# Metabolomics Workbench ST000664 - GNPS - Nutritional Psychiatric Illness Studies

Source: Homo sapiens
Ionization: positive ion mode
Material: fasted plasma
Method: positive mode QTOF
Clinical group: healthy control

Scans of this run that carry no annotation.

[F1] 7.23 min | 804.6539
746.6026 (100), 804.6528 (16), 184.0734 (14), 253.0882 (6)

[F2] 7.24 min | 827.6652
184.0735 (100), 769.5910 (81), 812.6108 (47), 824.6162 (11), 185.0762 (9), 813.6141 (9), 825.6054 (7), 809.6617 (5), 524.3651 (5), 629.5472 (5), 795.5938 (4), 768.5783 (4), 186.0779 (4), 767.5931 (3)

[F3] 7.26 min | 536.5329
536.5303 (100), 265.2722 (36), 264.2697 (20), 266.2738 (18), 518.5200 (10), 283.2815 (5), 253.2711 (4), 282.2750 (4), 284.2824 (4), 506.5262 (3), 281.0498 (2), 326.9750 (2), 519.1425 (1), 252.2654 (1)

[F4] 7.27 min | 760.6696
184.0732 (100), 185.0763 (21), 742.6266 (6), 758.1833 (4), 125.0000 (3)

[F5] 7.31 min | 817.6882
759.6307 (100), 184.0735 (25), 759.5511 (4), 758.5253 (3)

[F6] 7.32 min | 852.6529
794.6003 (100), 852.6473 (22), 184.0729 (12)

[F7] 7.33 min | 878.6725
820.6133 (100), 878.6685 (18), 184.0732 (10)

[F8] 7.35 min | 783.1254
184.0732 (100), 762.5901 (20), 641.5461 (18), 642.5497 (16), 763.5978 (13), 185.0772 (9), 723.5494 (8), 759.6358 (6), 599.5524 (5), 760.5667 (4), 724.5087 (4), 780.5511 (4), 759.5552 (4), 599.5027 (4)

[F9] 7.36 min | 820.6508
762.5964 (100), 184.0734 (19)

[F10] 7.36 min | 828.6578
770.6011 (100), 184.0729 (15), 385.2722 (3), 444.3235 (2)

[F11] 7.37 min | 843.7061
785.6474 (100), 184.0731 (21), 843.6983 (14)

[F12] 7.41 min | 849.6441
849.6506 (100), 791.6205 (85), 184.0734 (16), 790.6188 (15), 185.0764 (3), 790.5444 (2), 186.0770 (2)

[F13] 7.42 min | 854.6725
796.6166 (100), 854.6653 (14), 184.0733 (11)

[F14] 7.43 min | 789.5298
184.0738 (100), 185.0769 (37), 787.0766 (13), 125.0008 (5), 86.0988 (2), 525.3733 (2)

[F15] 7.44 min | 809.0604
788.6116 (100), 184.0754 (68), 749.5596 (57), 625.5681 (36), 789.6164 (28), 624.5645 (13), 785.6296 (9), 791.6367 (8), 748.5748 (7), 762.5913 (7), 787.5997 (6), 626.5748 (6), 603.5456 (6), 626.5448 (5)

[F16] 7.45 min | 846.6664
788.6099 (100), 846.6581 (17), 184.0741 (11)

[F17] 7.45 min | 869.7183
811.6618 (100), 184.0737 (18), 869.7142 (14)

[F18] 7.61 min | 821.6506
821.6424 (100), 763.5988 (26), 762.5734 (23), 638.5815 (12), 184.0736 (4), 185.0756 (1), 818.9664 (1)

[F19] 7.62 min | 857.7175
799.6546 (100), 184.0737 (16), 798.6296 (3)

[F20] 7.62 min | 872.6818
814.6274 (100), 872.6718 (24), 184.0732 (10)

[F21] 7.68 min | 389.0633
195.0361 (100), 116.9684 (26), 371.0536 (20), 389.0630 (7), 134.9789 (4)

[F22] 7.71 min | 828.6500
666.6356 (100), 648.6213 (53), 770.6011 (25), 184.0733 (9), 630.6184 (6), 821.6357 (3), 810.6735 (3), 282.2759 (3), 300.2865 (2)

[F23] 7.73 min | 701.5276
701.5352 (100), 59.0627 (28), 184.0771 (4), 685.4259 (2), 699.3092 (1), 195.0369 (1)

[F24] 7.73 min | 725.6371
725.6328 (100), 59.0629 (10), 665.4373 (5), 666.5068 (4), 496.2740 (2), 708.4943 (1), 667.2376 (1), 723.3179 (1), 667.4874 (1), 643.5096 (1), 667.4644 (1)

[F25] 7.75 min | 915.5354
721.4993 (100), 253.0891 (30), 195.0346 (10), 59.0632 (4), 915.5295 (3), 857.4490 (3), 857.6327 (2)

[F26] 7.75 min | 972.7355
954.7158 (100), 972.7270 (70), 630.6145 (69), 264.2673 (15), 612.6032 (15), 648.6347 (9), 792.6653 (4), 912.6257 (2), 912.6539 (2)

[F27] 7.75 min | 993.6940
799.6611 (100), 993.6804 (31), 184.0728 (12), 933.6144 (3), 933.6404 (3)

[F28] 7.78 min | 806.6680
748.6147 (100), 184.0737 (18)

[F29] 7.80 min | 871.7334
813.6771 (100), 184.0735 (18), 871.7311 (13)

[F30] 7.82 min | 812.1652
184.0732 (100), 809.6446 (96), 810.6445 (85), 787.6635 (48), 788.6656 (48), 750.5789 (29), 812.1544 (24), 776.5872 (21), 777.5911 (16), 626.5839 (15), 751.5793 (13), 752.5859 (11), 652.6045 (10), 653.6117 (7)

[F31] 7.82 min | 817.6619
759.5676 (100), 184.0737 (45), 185.0766 (14), 186.0769 (13), 813.6763 (8), 758.5754 (5), 799.6729 (5), 762.5974 (3), 187.0807 (3)

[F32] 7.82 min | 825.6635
825.6554 (100), 184.0735 (17), 814.6799 (5), 813.6813 (4), 766.5424 (3), 815.6852 (3), 777.5869 (2), 185.0748 (1), 776.5864 (1), 820.1629 (1), 819.6456 (1), 653.5988 (1), 767.5661 (1), 814.6343 (1)

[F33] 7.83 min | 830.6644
772.6149 (100), 830.6631 (33), 184.0726 (13), 385.2703 (5), 446.3401 (2)

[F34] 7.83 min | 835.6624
835.6601 (100), 776.5895 (23), 652.5956 (13)

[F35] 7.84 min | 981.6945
787.6631 (100), 981.6882 (22), 184.0735 (16)

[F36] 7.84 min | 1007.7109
813.6801 (100), 1007.7042 (22), 184.0734 (13)

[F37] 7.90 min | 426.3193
426.3201 (100), 162.9474 (12), 417.3113 (11), 264.2658 (9), 184.0728 (4), 222.0224 (4), 180.9554 (4), 262.2508 (3), 404.3221 (2), 240.0256 (2), 321.2111 (1), 86.0986 (1), 136.9344 (1), 118.9179 (1)

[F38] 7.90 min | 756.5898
756.5843 (100), 337.2737 (37), 420.3233 (20), 615.5694 (11), 184.0739 (3), 460.2827 (2), 322.3476 (2), 335.3345 (2), 738.5721 (1), 754.1035 (1), 418.3044 (1), 593.5440 (1), 306.2783 (1), 365.3111 (1)

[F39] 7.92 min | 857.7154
799.6577 (100), 184.0730 (16), 798.6320 (2)

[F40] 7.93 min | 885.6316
827.6777 (100), 885.6273 (61), 184.0728 (11), 826.6625 (3), 826.6405 (2)

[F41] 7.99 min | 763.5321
195.0361 (100), 184.0730 (26), 185.0773 (6), 116.9687 (5), 761.1842 (2), 761.1579 (2)

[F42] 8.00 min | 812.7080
184.0732 (100), 794.6768 (78), 618.5110 (51), 632.6221 (26), 217.0169 (17), 753.5884 (14), 627.5360 (9), 264.2688 (9), 810.6499 (8), 617.5054 (7), 265.2720 (7), 185.0769 (7), 614.6209 (6), 629.5996 (5)

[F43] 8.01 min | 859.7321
801.6702 (100), 859.7195 (28), 184.0740 (17), 800.6581 (2)

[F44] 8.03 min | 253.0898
195.0367 (100), 116.9681 (63), 59.0634 (41), 253.0918 (10), 134.9786 (6), 152.9897 (3), 114.9521 (3), 88.9370 (2)

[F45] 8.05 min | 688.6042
653.5665 (100), 688.5994 (35), 671.5665 (13), 579.5279 (11), 341.3056 (11), 313.2725 (10), 415.3396 (9), 387.3087 (7), 389.3054 (4), 339.2878 (3)

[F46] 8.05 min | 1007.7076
813.6784 (100), 1007.7048 (21), 184.0729 (12)

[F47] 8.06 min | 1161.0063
592.4969 (100), 591.4948 (97), 1160.9960 (77), 863.6251 (7), 824.6567 (6), 863.6691 (4), 863.1622 (3), 864.1440 (3), 551.4933 (3), 566.5117 (2), 876.6375 (2), 565.4366 (2), 565.5598 (2)

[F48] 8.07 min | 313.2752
313.2754 (100), 149.0231 (19), 91.0556 (16), 296.1877 (5), 57.0728 (5), 109.1033 (3), 83.0865 (2), 85.1039 (2), 81.0713 (2), 257.2513 (2), 257.2411 (2), 71.0873 (2), 95.0847 (2), 55.0583 (2)

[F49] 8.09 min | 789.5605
184.0730 (100), 195.0356 (83), 789.5570 (20), 185.0754 (13), 116.9678 (4), 186.0766 (3), 787.1362 (3)

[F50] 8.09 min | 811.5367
793.6697 (100), 617.5048 (86), 184.0727 (56), 631.6173 (37), 217.0183 (30), 811.5297 (29), 752.5794 (14), 262.2520 (14), 613.6038 (13), 263.2563 (9), 630.6149 (8), 628.5903 (5), 264.2700 (5), 649.6345 (5)

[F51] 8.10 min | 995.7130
801.6789 (100), 995.6988 (20), 184.0732 (13)

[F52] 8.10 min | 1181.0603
612.5492 (100), 577.5146 (88), 551.5011 (83), 339.2863 (28), 313.2743 (27), 586.5411 (27), 1181.0436 (15), 595.5333 (12), 569.5130 (9), 802.6765 (8), 595.5091 (8), 831.6513 (4), 823.6749 (4), 835.6832 (3)

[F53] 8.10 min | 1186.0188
617.5082 (100), 591.4905 (47), 1186.0054 (43)

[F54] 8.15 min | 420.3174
420.3205 (100), 411.3139 (20), 162.9459 (16), 313.0018 (6), 264.2653 (6), 325.0382 (5), 180.9587 (4), 222.0233 (4), 136.9316 (4), 385.3057 (4), 297.0116 (3), 250.2518 (3), 418.3412 (2), 402.1621 (2)

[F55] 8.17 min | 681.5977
681.5992 (100), 664.4567 (83), 608.3900 (24), 59.0636 (23), 552.3330 (20), 551.3395 (13), 427.0045 (10), 621.0273 (6), 495.2770 (5), 608.4193 (5), 496.2619 (5), 60.0673 (5), 621.0579 (3), 566.5108 (3)

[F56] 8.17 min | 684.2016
684.2003 (100), 429.0871 (29), 341.0186 (16), 355.0692 (11), 221.0849 (5), 281.0497 (3), 400.9806 (2), 207.0316 (2), 267.0008 (2), 295.1023 (2), 489.0542 (1), 359.0248 (1), 147.0652 (1), 73.0490 (1)

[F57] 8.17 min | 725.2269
725.2287 (100), 621.0387 (25), 59.0635 (20), 427.0083 (14), 643.5114 (13), 603.0214 (8), 621.0657 (4), 445.0185 (2), 722.8845 (1), 555.0490 (1)

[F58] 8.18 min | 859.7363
801.6801 (100), 859.7339 (18), 184.0733 (16)

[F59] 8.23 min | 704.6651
704.6628 (100), 59.0629 (11), 184.0721 (4), 628.6025 (4), 669.5969 (1), 185.0778 (1), 646.6227 (1), 589.5508 (1), 264.2703 (1), 610.6063 (1), 646.6067 (1), 262.2611 (1)

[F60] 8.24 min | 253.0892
195.0366 (100), 116.9684 (70), 59.0635 (43), 253.0897 (11), 134.9790 (6), 114.9526 (3), 88.9376 (3), 152.9900 (2)

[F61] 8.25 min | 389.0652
195.0363 (100), 116.9685 (29), 371.0536 (21), 389.0627 (7), 134.9786 (4), 152.9898 (2)

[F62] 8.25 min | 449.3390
449.3324 (100), 59.0634 (71), 195.0352 (19), 420.3236 (17), 197.0446 (16), 255.0894 (12), 432.2793 (9), 254.9722 (8), 264.2682 (7), 419.2946 (7), 391.0835 (6), 196.0463 (6), 254.0974 (5), 272.9769 (4)

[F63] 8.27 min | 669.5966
669.5905 (100), 651.6386 (11), 59.0626 (3), 59.0665 (1), 313.2697 (1), 339.3011 (1)

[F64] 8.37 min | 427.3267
427.3294 (100), 418.3205 (28), 162.9469 (16), 264.2676 (12), 222.0246 (5), 418.8255 (5), 295.2014 (4), 406.3326 (3), 86.0961 (2), 184.0764 (2), 136.9302 (2), 240.0364 (2), 180.9577 (2), 308.2125 (2)

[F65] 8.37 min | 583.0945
195.0363 (100), 371.0540 (90), 389.0657 (44), 565.0823 (24), 116.9675 (7), 329.0086 (6), 134.9773 (2), 310.9890 (2)

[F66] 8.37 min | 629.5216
629.5148 (100), 356.2850 (54), 384.3184 (47), 524.4808 (43), 383.3223 (32), 468.4154 (28), 59.0636 (26), 496.4490 (25), 355.2694 (22), 355.2844 (19), 412.3445 (17), 195.0374 (16), 523.4682 (11), 253.0915 (10)

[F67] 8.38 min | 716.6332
681.5974 (100), 341.3036 (32), 716.6336 (28), 699.6130 (10), 415.3375 (10), 607.5626 (8), 267.2659 (3), 699.5883 (3), 397.3266 (3)

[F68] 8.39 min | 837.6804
837.6757 (100), 778.6043 (23), 654.6133 (11), 834.9848 (1)

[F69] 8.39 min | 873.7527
815.6957 (100), 184.0736 (17), 873.7458 (14)

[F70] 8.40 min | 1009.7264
815.6943 (100), 1009.7216 (25), 184.0734 (13)

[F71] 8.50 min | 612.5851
577.5129 (100), 313.2726 (52), 339.2875 (49), 264.2672 (26), 595.5383 (11), 594.6073 (8), 579.5375 (4), 487.0577 (3), 595.5067 (3), 257.2432 (3), 312.2692 (3), 357.0672 (2)

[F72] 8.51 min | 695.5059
695.5092 (100), 635.4860 (39), 580.5320 (32), 323.2252 (17), 295.1925 (10), 379.2545 (2), 313.2027 (2), 351.2222 (2), 341.2339 (2), 579.4702 (1), 579.5285 (1), 397.2505 (1), 579.4484 (1), 653.4941 (1)

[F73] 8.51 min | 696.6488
696.6426 (100), 100.1130 (41), 636.4929 (25), 581.5328 (9), 324.2270 (7), 323.2247 (5), 295.1933 (5), 296.1948 (3), 635.4896 (3), 370.2261 (2), 83.0873 (2), 380.2526 (2), 341.2297 (2), 342.2373 (1)

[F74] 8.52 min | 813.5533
619.5229 (100), 184.0735 (70), 217.0180 (67), 813.5456 (44), 795.6829 (42), 633.6329 (12), 264.2672 (5), 615.6166 (4), 265.2708 (3), 632.6370 (2)

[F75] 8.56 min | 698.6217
698.6241 (100), 369.3503 (85), 663.5696 (12), 635.4940 (11), 100.1137 (8), 295.2293 (8), 680.6539 (6), 605.5452 (6), 579.5244 (4), 323.2328 (4), 662.6422 (4), 102.0921 (3), 605.5717 (3), 101.1148 (3)

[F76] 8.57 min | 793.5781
195.0363 (100), 793.5780 (54), 494.3916 (43), 196.0402 (33), 493.3892 (26), 604.5353 (23), 733.4723 (9), 197.0440 (7), 603.5264 (5), 116.9675 (5), 733.5294 (3), 619.5118 (3)

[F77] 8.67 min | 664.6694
664.6672 (100), 646.6364 (29), 59.0634 (12), 629.5345 (8), 279.2855 (5), 278.2822 (4), 628.6290 (4), 280.2951 (3), 647.5279 (2), 647.5486 (2), 496.2682 (2), 608.3919 (2), 552.3231 (2), 646.5798 (2)

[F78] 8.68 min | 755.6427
755.6351 (100), 695.5116 (21), 670.6104 (17), 635.4860 (6), 59.0624 (6), 482.3755 (3), 697.5570 (2), 580.5460 (2), 295.1939 (1), 605.5413 (1), 738.5914 (1), 695.5637 (1), 738.5359 (1), 468.3773 (1)

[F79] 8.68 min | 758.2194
758.2158 (100), 281.0506 (15), 503.1071 (14), 184.0732 (11), 429.0841 (9), 341.0162 (8), 355.0713 (6), 415.0376 (5), 221.0840 (3), 299.0611 (2), 147.0656 (1), 207.0320 (1), 326.9707 (1), 295.1047 (1)

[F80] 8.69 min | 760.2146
760.2169 (100), 184.0733 (14), 281.0506 (8), 505.1020 (7), 283.0468 (5), 431.0840 (5), 341.0185 (4), 429.0856 (4), 282.0532 (3), 371.0566 (3), 355.0711 (3), 372.0566 (3), 503.1031 (3), 357.0672 (3)

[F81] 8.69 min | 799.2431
411.0465 (100), 217.0176 (56), 799.2458 (46), 605.0732 (31), 587.0574 (8), 59.0627 (4), 393.0364 (4), 781.0809 (3), 184.0727 (2)

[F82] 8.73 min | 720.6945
720.6940 (100), 579.5344 (33), 59.0631 (11), 644.6322 (4), 635.5513 (4), 184.0745 (4), 605.5431 (3), 278.2879 (1), 662.6525 (1), 690.6301 (1), 253.2426 (1), 605.5103 (1)

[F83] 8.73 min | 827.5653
827.5677 (100), 633.5396 (98), 217.0169 (66), 184.0728 (50), 809.6922 (21), 647.6528 (12), 629.6370 (7), 767.6101 (6), 815.6868 (5), 767.4836 (4), 264.2653 (4), 809.7304 (4), 195.0348 (3), 265.2702 (3)

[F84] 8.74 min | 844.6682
786.5925 (100), 184.0733 (99), 195.0346 (24), 59.0632 (16), 778.6000 (9), 837.6667 (8), 659.5942 (7), 185.0749 (7), 784.5679 (6), 677.6123 (4), 792.6017 (4), 785.5701 (4), 749.4529 (4), 826.7865 (3)

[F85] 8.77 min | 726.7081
726.7031 (100), 59.0639 (12), 427.3894 (9), 667.4968 (5), 650.5084 (5), 441.2327 (4), 668.6650 (4), 668.6288 (4), 579.5298 (3), 523.4489 (3), 650.6539 (2), 709.5368 (2), 611.5421 (2), 551.4907 (2)

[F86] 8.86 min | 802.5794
427.2493 (100), 359.3151 (69), 341.3052 (51), 184.0734 (37), 483.3856 (21), 802.5900 (19), 785.5491 (10), 267.2674 (9), 185.0764 (5), 785.5863 (3), 744.5662 (3), 767.5352 (3), 661.6453 (2), 179.0008 (2)

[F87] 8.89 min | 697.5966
370.3511 (100), 697.5934 (88), 680.5643 (47), 369.3452 (34), 293.2041 (21), 582.5440 (17), 369.3673 (16), 294.2132 (15), 73.0785 (13), 580.5223 (12), 147.1177 (12), 59.0658 (11), 680.4337 (10), 243.2144 (10)

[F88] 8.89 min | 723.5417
723.5398 (100), 663.5192 (40), 323.2249 (24), 341.2368 (5), 379.2509 (3), 706.5015 (3), 397.2613 (2), 341.3024 (1), 681.5153 (1)

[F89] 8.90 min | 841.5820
647.5540 (100), 841.5771 (93), 217.0175 (59), 184.0745 (4)

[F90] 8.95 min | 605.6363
217.0165 (100), 411.0447 (77), 412.0495 (19), 218.0207 (13), 195.0376 (6), 264.2606 (4), 335.1754 (3), 59.0641 (3), 95.0871 (2)

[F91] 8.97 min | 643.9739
608.5649 (100), 342.3089 (29), 341.3051 (25), 609.5750 (10), 626.5773 (4), 607.5638 (3)
